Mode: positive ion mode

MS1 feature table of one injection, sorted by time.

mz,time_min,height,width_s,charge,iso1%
171.993,9.31,1.4e1,6,-,-
130.964,9.32,5.3e1,12,-,-
114.973,9.32,1.2e1,5,-,-
115.966,9.34,2.1e1,6,-,-
145.929,9.34,1.8e1,6,-,-
159.966,9.34,1.2e1,4,-,-
303.888,9.34,7.1e0,2,-,-
145.926,9.37,1.4e1,4,-,-
184.979,9.38,1.4e1,7,-,-
102.012,9.38,1.2e1,4,-,-
100.504,9.39,1.5e1,6,-,-
114.961,9.39,7.1e0,5,-,-
139.020,9.39,7.1e0,7,-,-
126.959,9.39,7.1e0,7,-,-
112.959,9.40,1.5e1,6,-,-
128.952,9.41,5.0e1,6,-,-
102.087,9.41,7.3e0,5,-,-
111.982,9.42,2.3e1,18,-,-
110.518,9.42,8.1e0,3,-,-
158.000,9.43,2.9e1,19,-,-
130.008,9.43,1.7e1,8,-,-
258.883,9.43,8.5e0,6,-,-
114.970,9.44,9.1e0,11,-,-
141.959,9.46,5.1e1,4,-,-
130.966,9.46,4.9e1,4,1,6
110.015,9.46,3.0e1,13,-,-
139.987,9.47,2.2e1,11,-,-
101.070,9.47,9.1e0,3,-,-
115.966,9.48,1.9e1,8,-,-
102.015,9.48,1.4e1,4,-,-
117.961,9.49,8.9e0,3,-,-
145.924,9.49,7.1e0,4,-,-
100.507,9.50,2.5e1,23,-,-
182.976,9.50,1.7e1,6,-,-
159.965,9.52,1.4e1,5,-,-
113.014,9.52,1.4e1,7,-,-
139.981,9.55,2.1e1,4,-,-
154.983,9.55,1.8e1,5,-,-
100.010,9.55,7.1e0,4,-,-
169.977,9.56,1.5e1,11,-,-
165.983,9.56,6.1e0,4,-,-
143.959,9.56,1.2e1,3,-,-
111.519,9.58,1.7e1,21,-,-
141.957,9.59,5.0e1,6,-,-
112.517,9.59,1.6e1,6,-,-
146.983,9.60,6.1e0,3,-,-
112.958,9.61,1.4e1,7,-,-
186.954,9.62,4.5e1,15,-,-
102.091,9.63,1.5e1,7,-,-
149.948,9.66,9.1e0,5,-,-
130.965,9.67,4.5e1,24,-,-
102.009,9.67,7.7e0,6,-,-
159.962,9.68,1.2e1,4,-,-
155.985,9.68,7.1e0,2,-,-
101.067,9.68,7.1e0,3,-,-
112.959,9.71,1.4e1,4,-,-
111.980,9.72,2.3e1,14,-,-
112.016,9.73,5.2e1,9,-,-
182.976,9.73,1.3e1,2,-,-
128.950,9.74,4.8e1,21,-,-
139.982,9.76,2.5e1,6,-,-
199.977,9.76,9.1e0,4,-,-
100.008,9.76,7.1e0,3,-,-
117.957,9.77,1.2e1,6,-,-
176.966,9.77,6.1e0,5,-,-
100.506,9.78,2.6e1,14,-,-
186.955,9.78,3.4e1,4,-,-
943.671,9.79,8.1e0,5,-,-
112.954,9.81,1.7e1,6,-,-
140.990,9.81,1.3e1,4,-,-
141.958,9.82,5.6e1,17,-,-
113.016,9.84,9.0e0,4,-,-
130.003,9.85,2.0e1,5,-,-
111.520,9.85,1.6e1,8,-,-
156.966,9.85,9.1e0,3,-,-
139.011,9.85,6.1e0,4,-,-
112.514,9.88,1.6e1,5,-,-
943.868,9.88,7.1e0,3,-,-
130.968,9.89,3.9e1,5,-,-
139.988,9.90,2.9e1,5,-,-
154.995,9.90,1.6e1,3,-,-
140.994,9.90,1.2e1,10,-,-
101.074,9.91,1.0e1,5,-,-
171.989,9.91,9.1e0,5,-,-
165.982,9.91,8.1e0,4,-,-
199.992,9.91,6.1e0,3,-,-
128.948,9.92,4.0e1,12,-,-
100.508,9.93,2.5e1,15,-,-
128.952,9.95,4.2e1,6,-,-
113.013,9.95,1.1e1,6,-,-
101.070,9.98,7.1e0,4,-,-
117.931,9.98,6.1e0,5,-,-
154.991,9.99,2.0e1,7,-,-
186.954,10.00,4.0e1,7,-,-
143.956,10.00,2.3e1,13,-,-
171.990,10.00,1.4e1,4,-,-
117.964,10.03,7.1e0,7,-,-
169.974,10.04,1.8e1,2,-,-
130.010,10.04,1.1e1,5,-,-
186.958,10.05,4.9e1,18,-,-
113.012,10.05,1.6e1,5,-,-
241.880,10.05,1.6e1,4,-,-
102.090,10.05,9.1e0,5,-,-
130.967,10.05,3.6e1,4,-,-
111.982,10.05,1.9e1,20,-,-
303.875,10.05,8.4e0,5,-,-
112.956,10.06,6.1e0,3,-,-
415.200,10.07,2.6e1,4,-,-
100.012,10.08,1.0e1,6,-,-
102.012,10.09,9.1e0,9,-,-
115.961,10.11,2.1e1,5,-,-
241.884,10.11,1.5e1,4,-,-
140.994,10.12,8.1e0,3,-,-
113.965,10.13,5.2e1,7,-,-
102.085,10.13,6.1e0,3,-,-
115.970,10.16,1.4e1,3,-,-
165.988,10.16,1.1e1,7,-,-
346.292,10.17,2.9e1,5,-,-
157.996,10.17,2.3e1,5,-,-
135.109,10.17,7.7e0,5,-,-
130.965,10.18,3.8e1,15,-,-
144.974,10.18,9.1e0,6,-,-
141.958,10.19,5.0e1,22,-,-
191.174,10.22,1.7e1,5,-,-
346.286,10.22,4.1e1,3,-,-
159.966,10.23,1.1e1,7,-,-
153.130,10.24,1.0e1,4,-,-
111.518,10.25,2.3e1,20,-,-
184.985,10.25,2.2e1,11,-,-
110.017,10.26,3.6e1,50,-,-
139.983,10.26,2.4e1,5,-,-
102.008,10.26,6.1e0,6,-,-
102.095,10.27,7.1e0,3,-,-
165.980,10.27,7.1e0,4,-,-
191.178,10.28,1.4e1,6,-,-
128.948,10.29,3.4e1,11,-,-
1032.491,10.29,6.1e0,4,-,-
360.304,10.30,5.2e1,8,-,-
731.268,10.30,2.4e1,5,-,-
100.010,10.30,1.0e1,3,-,-
390.311,10.31,2.5e1,5,-,-
571.231,10.31,9.1e0,3,-,-
135.113,10.32,1.6e1,8,-,-
140.987,10.32,1.3e1,5,-,-
113.013,10.32,1.0e1,8,-,-
112.957,10.32,1.6e1,9,-,-
376.300,10.32,1.2e1,5,-,-
121.101,10.32,6.1e0,4,-,-
497.301,10.33,5.6e1,9,-,-
404.333,10.33,4.4e1,3,-,-
367.638,10.33,2.1e1,5,-,-
186.951,10.34,3.7e1,5,-,-
368.135,10.34,2.5e1,5,-,-
169.970,10.34,9.1e0,5,-,-
575.244,10.34,6.1e0,4,-,-
730.269,10.35,5.4e1,7,-,-
145.926,10.35,9.7e0,6,-,-
390.314,10.36,3.8e1,8,-,-
100.506,10.36,2.5e1,11,-,-
262.215,10.36,9.2e0,4,-,-
367.140,10.37,4.4e1,9,-,-
186.957,10.37,4.2e1,5,-,-
366.143,10.37,2.7e1,5,-,-
115.961,10.37,2.3e1,4,-,-
733.280,10.37,9.1e0,5,-,-
116.968,10.37,6.1e0,4,-,-
102.091,10.37,6.1e0,3,-,-
137.981,10.37,6.1e0,4,-,-
141.959,10.38,5.7e1,3,-,-
335.252,10.38,3.9e1,7,-,-
261.215,10.38,2.8e1,7,-,-
111.516,10.38,2.0e1,8,-,-
367.635,10.38,1.1e1,5,-,-
139.986,10.39,3.3e1,10,-,-
165.990,10.39,1.4e1,4,-,-
143.043,10.39,8.6e0,7,-,-
115.965,10.40,2.5e1,19,-,-
335.258,10.40,2.3e1,3,-,-
125.960,10.40,7.1e0,5,-,-
147.965,10.40,6.1e0,2,-,-
184.980,10.41,2.0e1,8,-,-
243.883,10.42,1.1e1,4,-,-
112.516,10.42,1.1e1,6,-,-
113.010,10.43,1.5e1,8,-,-
140.993,10.43,1.5e1,8,-,-
477.275,10.44,3.6e1,6,-,-
171.140,10.44,1.0e1,3,-,-
159.968,10.45,1.1e1,5,-,-
171.987,10.45,1.1e1,6,-,-
163.996,10.45,6.1e0,4,-,-
143.959,10.46,2.2e1,7,-,-
100.009,10.46,1.0e1,4,-,-
156.988,10.46,9.9e0,7,-,-
117.962,10.47,1.2e1,6,-,-
165.982,10.47,8.1e0,4,-,-
130.965,10.48,3.6e1,28,-,-
182.974,10.48,1.6e1,2,-,-
102.012,10.48,9.1e0,8,-,-
412.189,10.48,8.2e0,5,-,-
159.962,10.49,1.4e1,4,-,-
114.965,10.49,9.1e0,4,-,-
112.512,10.50,1.4e1,5,-,-
158.003,10.51,2.2e1,5,-,-
110.016,10.52,3.6e1,13,-,-
111.983,10.52,1.6e1,6,-,-
182.978,10.52,1.4e1,5,-,-
492.263,10.53,2.4e1,8,-,-
617.248,10.54,8.1e0,4,-,-
143.963,10.54,2.1e1,6,-,-
100.009,10.55,1.0e1,3,-,-
497.309,10.56,1.8e1,4,-,-
113.013,10.56,1.2e1,2,-,-
139.987,10.57,3.1e1,10,-,-
309.200,10.58,1.2e1,4,-,-
143.044,10.59,7.1e0,3,-,-
241.881,10.60,1.7e1,7,-,-
243.209,10.60,1.4e1,3,-,-
733.279,10.60,1.2e1,4,-,-
366.143,10.61,1.9e1,5,-,-
269.173,10.61,9.1e0,5,-,-
261.216,10.63,4.4e1,8,-,-
695.390,10.64,4.6e1,6,-,-
367.138,10.64,3.9e1,9,-,-
368.135,10.64,2.3e1,6,-,-
705.815,10.64,1.0e1,5,-,-
701.322,10.65,2.2e1,7,-,-
111.980,10.65,1.3e1,5,-,-
113.012,10.65,1.2e1,4,-,-
128.951,10.66,3.6e1,11,-,-
520.303,10.66,2.7e1,3,-,-
184.983,10.66,2.3e1,10,-,-
140.994,10.68,1.1e1,3,-,-
143.959,10.69,2.1e1,8,-,-
112.961,10.69,1.2e1,6,-,-
617.239,10.69,9.4e0,4,-,-
171.988,10.69,9.1e0,5,-,-
186.956,10.71,3.6e1,7,-,-
113.014,10.71,1.2e1,5,-,-
114.015,10.71,6.1e0,7,-,-
158.002,10.73,3.2e1,8,-,-
112.958,10.73,1.2e1,5,-,-
141.957,10.74,4.3e1,11,-,-
115.964,10.74,2.7e1,10,-,-
154.990,10.74,2.2e1,10,-,-
520.323,10.75,4.5e1,2,-,-
128.949,10.75,3.3e1,8,-,-
139.984,10.75,2.9e1,4,-,-
165.982,10.76,8.0e0,4,-,-
452.243,10.78,2.1e1,8,-,-
258.877,10.78,7.6e0,4,-,-
201.006,10.78,7.1e0,9,-,-
139.987,10.79,3.3e1,5,-,-
100.507,10.79,3.1e1,12,-,-
617.228,10.79,8.1e0,3,-,-
130.006,10.80,1.6e1,13,-,-
186.951,10.81,3.2e1,7,-,-
182.186,10.81,8.7e0,8,-,-
115.961,10.82,2.5e1,4,-,-
141.961,10.84,5.3e1,6,-,-
184.986,10.84,2.9e1,4,-,-
113.011,10.84,1.3e1,4,-,-
165.985,10.85,8.1e0,3,-,-
113.962,10.86,5.3e1,19,-,-
144.975,10.86,6.1e0,5,-,-
110.016,10.87,3.6e1,15,-,-
520.252,10.88,4.5e1,5,-,-
128.953,10.90,3.2e1,3,-,-
130.007,10.90,1.8e1,2,-,-
171.986,10.90,9.1e0,5,-,-
115.965,10.91,2.4e1,6,-,-
112.517,10.92,1.6e1,11,-,-
241.890,10.93,1.6e1,4,-,-
128.949,10.94,2.8e1,5,-,-
165.978,10.94,9.2e0,3,-,-
110.018,10.96,3.1e1,11,-,-
141.962,10.97,5.6e1,5,-,-
139.985,10.97,3.5e1,8,-,-
335.258,10.97,7.1e0,5,-,-
130.965,10.98,3.0e1,5,-,-
184.980,10.98,2.2e1,9,-,-
143.956,10.98,1.9e1,10,-,-
112.514,10.98,1.8e1,17,-,-
113.013,10.98,2.1e1,7,-,-
182.978,11.00,1.9e1,5,-,-
142.987,11.00,1.0e1,5,-,-
102.017,11.00,9.1e0,3,-,-
243.882,11.00,6.1e0,3,-,-
577.263,11.02,3.3e1,5,-,-
274.869,11.02,8.1e0,3,-,-
113.965,11.03,4.2e1,3,-,-
186.952,11.04,2.7e1,4,-,-
130.011,11.04,1.5e1,10,-,-
201.969,11.04,6.1e0,2,-,-
153.983,11.05,8.1e0,4,-,-
141.958,11.06,4.8e1,4,-,-
139.989,11.06,3.2e1,4,-,-
128.950,11.06,3.2e1,30,-,-
494.299,11.06,8.1e0,2,-,-
113.962,11.08,4.7e1,16,-,-
130.968,11.08,3.1e1,2,-,-
158.001,11.08,2.5e1,15,-,-
143.957,11.08,1.9e1,2,-,-
111.982,11.08,1.9e1,10,-,-
171.996,11.08,9.1e0,3,-,-
184.986,11.11,2.3e1,5,-,-
140.993,11.11,1.3e1,6,-,-
487.241,11.12,2.7e1,6,-,-
277.209,11.13,4.7e1,3,-,-
154.986,11.14,1.4e1,5,-,-
558.153,11.15,2.1e1,10,-,-
527.226,11.16,2.8e1,5,1,25
143.961,11.16,2.3e1,8,-,-
505.239,11.17,5.8e1,10,-,-
159.962,11.17,1.1e1,3,-,-
110.516,11.17,8.1e0,4,-,-
141.958,11.18,4.1e1,5,-,-
184.981,11.18,2.0e1,9,-,-
487.234,11.19,4.6e1,10,-,-
335.247,11.20,1.2e1,5,-,-
117.959,11.20,1.2e1,4,-,-
469.114,11.20,9.9e0,3,-,-
534.208,11.20,7.1e0,6,-,-
154.995,11.21,1.5e1,5,-,-
141.955,11.22,4.1e1,4,-,-
186.958,11.22,3.2e1,17,-,-
153.982,11.22,8.9e0,5,-,-
114.968,11.24,1.1e1,4,-,-
100.011,11.24,1.1e1,7,-,-
113.012,11.25,1.7e1,4,-,-
110.016,11.26,3.5e1,31,-,-
139.984,11.26,3.4e1,11,-,-
111.981,11.26,1.9e1,9,-,-
130.006,11.26,1.6e1,12,-,-
1353.028,11.26,1.0e1,4,-,-
113.966,11.27,4.1e1,9,-,-
337.265,11.27,3.7e1,7,-,-
101.069,11.27,1.1e1,5,-,-
143.956,11.28,2.7e1,4,-,-
141.960,11.29,5.3e1,3,-,-
617.232,11.30,8.8e0,6,-,-
452.230,11.33,4.1e1,5,-,-
581.270,11.33,1.8e1,4,-,-
154.986,11.33,1.6e1,9,-,-
542.303,11.33,1.4e1,4,-,-
171.990,11.33,1.1e1,6,-,-
199.978,11.33,7.1e0,3,-,-
537.299,11.35,2.2e1,5,-,-
112.515,11.35,1.5e1,9,-,-
101.505,11.35,6.1e0,4,-,-
635.186,11.36,3.8e1,9,1,46
633.186,11.36,3.8e1,10,-,-
100.009,11.36,8.1e0,4,-,-
632.178,11.37,2.4e1,2,-,-
241.881,11.37,1.4e1,3,-,-
117.960,11.38,9.1e0,9,-,-
113.964,11.39,4.4e1,13,-,-
261.218,11.39,2.4e1,5,-,-
115.962,11.39,2.1e1,3,-,-
139.988,11.40,3.6e1,11,-,-
158.002,11.40,2.2e1,7,-,-
100.015,11.40,7.0e0,6,-,-
497.299,11.41,3.4e1,8,-,-
154.994,11.41,1.9e1,7,-,-
182.974,11.41,1.6e1,4,-,-
165.988,11.43,1.4e1,5,-,-
163.988,11.43,7.1e0,4,-,-
275.207,11.44,8.1e0,4,-,-
443.163,11.44,7.1e0,5,-,-
460.258,11.45,1.2e1,5,-,-
130.965,11.47,2.3e1,10,-,-
563.176,11.47,1.7e1,4,-,-
104.107,11.47,7.1e0,3,-,-
336.256,11.48,4.2e1,5,-,-
101.068,11.48,1.2e1,10,-,-
480.282,11.50,4.4e1,4,-,-
184.983,11.50,2.2e1,5,-,-
243.878,11.50,8.1e0,5,-,-
453.237,11.50,7.1e0,5,-,-
101.008,11.50,6.1e0,9,-,-
412.194,11.51,2.5e1,3,-,-
113.012,11.52,1.9e1,9,-,-
562.299,11.52,7.1e0,3,-,-
561.164,11.53,2.4e1,6,-,-
102.012,11.53,9.7e0,5,-,-
139.021,11.53,6.1e0,5,-,-
505.251,11.53,3.6e1,11,1,36
128.946,11.53,2.0e1,4,-,-
1026.583,11.53,8.9e0,5,-,-
463.210,11.53,6.1e0,5,-,-
241.882,11.54,1.4e1,5,-,-
535.225,11.54,1.1e1,4,-,-
564.164,11.54,9.1e0,6,-,-
1024.542,11.54,9.1e0,5,-,-
143.954,11.55,2.5e1,5,-,-
158.004,11.55,2.0e1,4,-,-
559.161,11.55,2.0e1,3,-,-
507.261,11.56,5.1e1,10,-,-
560.368,11.57,5.9e1,5,-,-
546.346,11.57,3.5e1,5,-,-
287.623,11.57,2.3e1,9,-,-
